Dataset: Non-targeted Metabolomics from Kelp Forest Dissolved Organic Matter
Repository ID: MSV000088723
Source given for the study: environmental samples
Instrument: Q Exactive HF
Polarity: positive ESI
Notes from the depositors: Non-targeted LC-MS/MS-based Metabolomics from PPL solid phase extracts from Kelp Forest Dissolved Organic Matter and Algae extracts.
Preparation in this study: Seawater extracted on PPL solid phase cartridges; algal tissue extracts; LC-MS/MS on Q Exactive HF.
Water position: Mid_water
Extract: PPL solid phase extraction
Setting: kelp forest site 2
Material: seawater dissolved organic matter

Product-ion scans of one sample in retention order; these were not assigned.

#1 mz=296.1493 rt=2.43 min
strong (>30%): 250.1442 296.1530
medium (5-30%): 74.0242 74.0970 149.0962 162.1030 165.0911 192.1021 208.1336 238.1066

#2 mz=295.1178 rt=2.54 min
strong (>30%): 119.0854 147.0806 159.0804 161.0961 175.0747 189.0903 203.0697 203.1058 231.0990 277.1150

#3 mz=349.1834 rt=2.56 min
strong (>30%): 349.1802
medium (5-30%): 74.0969 159.0803 197.0958 201.0910 215.1067 243.1023 257.1189 285.1131 331.1266

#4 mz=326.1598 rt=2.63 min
strong (>30%): 74.0970 88.0399 208.1188 250.1302 280.1556
medium (5-30%): 95.0860 212.0922 262.1084 308.1159 308.1513

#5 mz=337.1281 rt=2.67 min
strong (>30%): 157.1016 159.0804 173.0961 185.0965 227.1061 231.1002 273.1156 291.1299 305.1121 319.1271

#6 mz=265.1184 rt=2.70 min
strong (>30%): 131.0857 145.1011 159.0804 173.0959 177.0908 191.1053 205.0821 219.0979 247.1011 265.1164

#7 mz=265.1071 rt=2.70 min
strong (>30%): 105.0705 131.0857 145.1013 147.0805 159.0804 173.0962 177.0903 201.0900 219.0987 247.1049

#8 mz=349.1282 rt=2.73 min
strong (>30%): 74.0971 173.0958 197.0959 201.0906 215.1066 239.1062 257.1180 285.1139 303.1271 331.1248

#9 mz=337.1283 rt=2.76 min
strong (>30%): 173.0970 189.0914 213.0902 217.0843 227.1064 231.1002 245.1153 273.1169 291.1291 319.1273

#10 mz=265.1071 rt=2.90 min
strong (>30%): 131.0858 149.0961 159.0807 173.0961 177.0901 191.1053 201.0903 205.0862 206.0973 219.0987

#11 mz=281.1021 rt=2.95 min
strong (>30%): 119.0857 126.0315 145.1015 147.0803 161.0962 175.0750 189.0901 217.0846 235.0932 281.1019

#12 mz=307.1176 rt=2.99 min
strong (>30%): 145.1013 173.0960 187.0747 187.1119 201.0908 215.1058 243.1029 261.1158 289.1123 289.1538

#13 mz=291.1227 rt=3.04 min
strong (>30%): 143.0860 145.1011 157.1009 171.0803 173.0958 189.0904 199.1115 203.1051 245.1200 273.1182

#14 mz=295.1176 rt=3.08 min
strong (>30%): 133.1012 147.0803 161.0962 175.0755 175.1118 189.0908 203.1062 231.1009 249.1138 277.1120

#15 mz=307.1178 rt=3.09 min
strong (>30%): 145.1017 159.0797 173.0960 187.1130 201.0895 215.1060 243.1021 261.1149 289.1142 289.1534

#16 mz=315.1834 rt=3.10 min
strong (>30%): 315.1809
medium (5-30%): 74.0971 93.0703 100.0761 133.1012 145.1011 173.0960 269.1185 279.2080 283.1085

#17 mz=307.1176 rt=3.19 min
strong (>30%): 145.1014 147.0805 159.0803 173.0963 187.1112 201.0908 215.1061 243.1009 261.1150 289.1128

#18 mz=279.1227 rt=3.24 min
strong (>30%): 145.1014 159.0806 161.0961 173.0961 187.0755 187.1117 191.1063 215.1065 233.1144 261.1172

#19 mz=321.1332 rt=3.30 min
strong (>30%): 157.1011 159.0801 173.0958 201.0905 215.1042 229.1213 257.1180 275.1300 289.1542 303.1290

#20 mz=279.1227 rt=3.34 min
strong (>30%): 145.1013 159.0807 173.0959 187.1118 191.1055 205.0849 215.1064 219.0988 233.1142 261.1185

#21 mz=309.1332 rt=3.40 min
strong (>30%): 145.1018 161.0963 175.0754 189.0904 192.1019 203.1063 217.0848 217.1219 245.1165 291.1268

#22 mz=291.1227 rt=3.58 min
strong (>30%): 145.1011 157.1013 171.1167 185.0965 189.0901 199.1113 203.1062 217.1214 245.1202 273.1170

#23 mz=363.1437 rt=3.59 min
strong (>30%): 74.0969 211.1119 215.1073 229.1218 253.1219 257.1175 271.1329 299.1276 345.1379 363.1489

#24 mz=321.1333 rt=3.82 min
strong (>30%): 145.1013 173.0963 187.1117 201.0911 215.1060 229.1211 257.1179 275.1296 303.1260 321.1371

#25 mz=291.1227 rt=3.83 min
strong (>30%): 157.1013 171.1167 185.0960 199.1118 203.1052 217.1213 231.1029 245.1176 273.1173 291.1269

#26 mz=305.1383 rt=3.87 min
strong (>30%): 136.0756 157.1017 164.0701 171.1168 185.0964 199.1119 213.1276 241.1225 245.1189 259.1340

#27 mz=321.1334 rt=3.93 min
strong (>30%): 173.0961 187.1116 201.0907 215.1063 229.1219 257.1172 261.1135 275.1293 303.1267 321.1363

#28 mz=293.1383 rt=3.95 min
strong (>30%): 159.0803 159.1168 173.0964 187.1121 201.0906 202.1227 229.1221 247.1318 248.1280 275.1292

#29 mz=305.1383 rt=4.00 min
strong (>30%): 157.1011 171.1169 185.0957 189.0903 199.1114 213.1270 217.1218 259.0982 259.1338 287.1304

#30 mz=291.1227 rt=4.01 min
strong (>30%): 157.1014 171.1170 173.0959 175.0751 185.0960 199.1116 203.1061 217.1215 231.0990 245.1180

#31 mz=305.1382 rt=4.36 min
strong (>30%): 143.0856 157.1012 171.1169 199.1114 202.1223 213.1267 241.1225 245.1183 259.1338 287.1290

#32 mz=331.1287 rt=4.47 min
strong (>30%): 157.1010 169.1016 171.1171 173.0961 183.1168 267.1381 271.1046 285.1199 285.1525 313.1104

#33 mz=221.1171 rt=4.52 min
strong (>30%): 105.0704 119.0857 133.1012 147.0803 147.1167 161.0962 175.0756 175.1118 203.1059 221.1141

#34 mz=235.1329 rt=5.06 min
strong (>30%): 119.0858 133.1014 147.0806 151.0754 161.0961 175.0755 175.1120 189.0910 189.1271 235.1316

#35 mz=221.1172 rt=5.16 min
strong (>30%): 105.0702 119.0858 133.1014 161.0961 175.1119 221.1157
medium (5-30%): 147.0803 147.1168 161.0600 203.1053

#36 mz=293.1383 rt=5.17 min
strong (>30%): 145.1012 159.0806 159.1170 173.0964 187.1118 201.1273 229.1226 247.1329 275.1311 293.1415

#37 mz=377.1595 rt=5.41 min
strong (>30%): 285.1476 377.1570
medium (5-30%): 74.0972 157.1013 173.0964 183.1166 271.1323 313.1431 331.1534 359.1448

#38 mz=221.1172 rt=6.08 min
strong (>30%): 133.1012 161.0962 175.1119 221.1162
medium (5-30%): 105.0702 119.0856 147.1169 179.1065 189.0908 203.1059

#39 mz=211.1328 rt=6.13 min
strong (>30%): 123.0806 153.0910 211.1314
medium (5-30%): 71.0497 111.0444 125.0962 151.0752 151.1118 165.1275 193.1208

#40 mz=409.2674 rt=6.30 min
strong (>30%): 377.2410
medium (5-30%): 74.0970 218.7896 409.2662
weak (<5%): 121.1012 135.0807

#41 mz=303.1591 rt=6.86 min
strong (>30%): 145.1010 157.1015 215.1077 215.1428 243.1375 247.0978 257.1533 285.1481 303.1580
medium (5-30%): 109.0648

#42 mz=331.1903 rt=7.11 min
strong (>30%): 331.1889
medium (5-30%): 119.0855 145.1010 177.0894 197.1325 211.1124 271.1701 285.1485 285.1855 313.1806

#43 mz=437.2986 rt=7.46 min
strong (>30%): 405.2723
medium (5-30%): 74.0971 235.1774 437.2971
weak (<5%): 81.0703 105.0702 107.0857 133.1010

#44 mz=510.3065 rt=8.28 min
strong (>30%): 74.0971
medium (5-30%): 57.0707 218.0277
weak (<5%): 303.3145 438.2427

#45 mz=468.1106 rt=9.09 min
strong (>30%): 74.0970
medium (5-30%): 57.0706 191.0614 219.0581 270.9105
weak (<5%): 113.9362 191.9872 205.9881

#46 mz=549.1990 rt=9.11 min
strong (>30%): 549.1942
medium (5-30%): 74.0970 123.0813 127.0156 148.9978 189.0320 219.0388 227.0679 249.0488 323.1345

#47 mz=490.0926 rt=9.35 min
strong (>30%): 74.0970
medium (5-30%): 57.0706 117.9776 334.1475 382.1579 418.1374 454.1140
weak (<5%): 87.9252 160.9688 348.7142

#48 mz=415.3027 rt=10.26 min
strong (>30%): 415.3016
medium (5-30%): 57.0704 69.0704 74.0970 105.0701 121.1006 163.1113 303.3075 303.3450 383.2210

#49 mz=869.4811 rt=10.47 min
strong (>30%): 869.4805
medium (5-30%): 111.0419 127.0367 155.0680 171.0628 199.0942 243.1201 331.1730 419.2257
weak (<5%): 215.0896

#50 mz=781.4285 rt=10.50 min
strong (>30%): 781.4285
medium (5-30%): 83.0109 111.0420 127.0368 155.0679 171.0628 199.0941 243.1203 331.1723
weak (<5%): 347.1680

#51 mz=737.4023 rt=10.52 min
strong (>30%): 737.4020
medium (5-30%): 83.0109 111.0420 127.0367 155.0679 171.0629 199.0942 215.0891 287.1466
weak (<5%): 156.0761

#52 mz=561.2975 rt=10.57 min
strong (>30%): 561.2966
medium (5-30%): 74.0968 303.3372 413.1888 428.2127
weak (<5%): 365.1736 367.1669 441.2045 456.2283 457.2304

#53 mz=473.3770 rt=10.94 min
strong (>30%): 74.0970
medium (5-30%): 57.0706
weak (<5%): 91.9818

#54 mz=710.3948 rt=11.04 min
strong (>30%): 74.0970
medium (5-30%): 57.0706
weak (<5%): 303.3177

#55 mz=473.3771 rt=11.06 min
strong (>30%): 74.0970
medium (5-30%): 57.0707 303.3123 303.3496

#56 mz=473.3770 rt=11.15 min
strong (>30%): 74.0970
medium (5-30%): 57.0705 216.8196 303.3187

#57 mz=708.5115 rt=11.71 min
strong (>30%): 383.1396 439.2029 495.2657 551.3275 607.3895
medium (5-30%): 57.0707 74.0968 217.1279 303.3290 327.0780

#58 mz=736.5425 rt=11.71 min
strong (>30%): 74.0970
medium (5-30%): 57.0706 439.2033 495.2658 551.3285
weak (<5%): 383.1407

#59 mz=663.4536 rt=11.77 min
strong (>30%): 327.0780 383.1406 439.2032 495.2658 551.3283
medium (5-30%): 57.0706 607.3903
weak (<5%): 251.0460

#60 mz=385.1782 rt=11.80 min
strong (>30%): 385.1789
medium (5-30%): 74.0970
weak (<5%): 198.1176
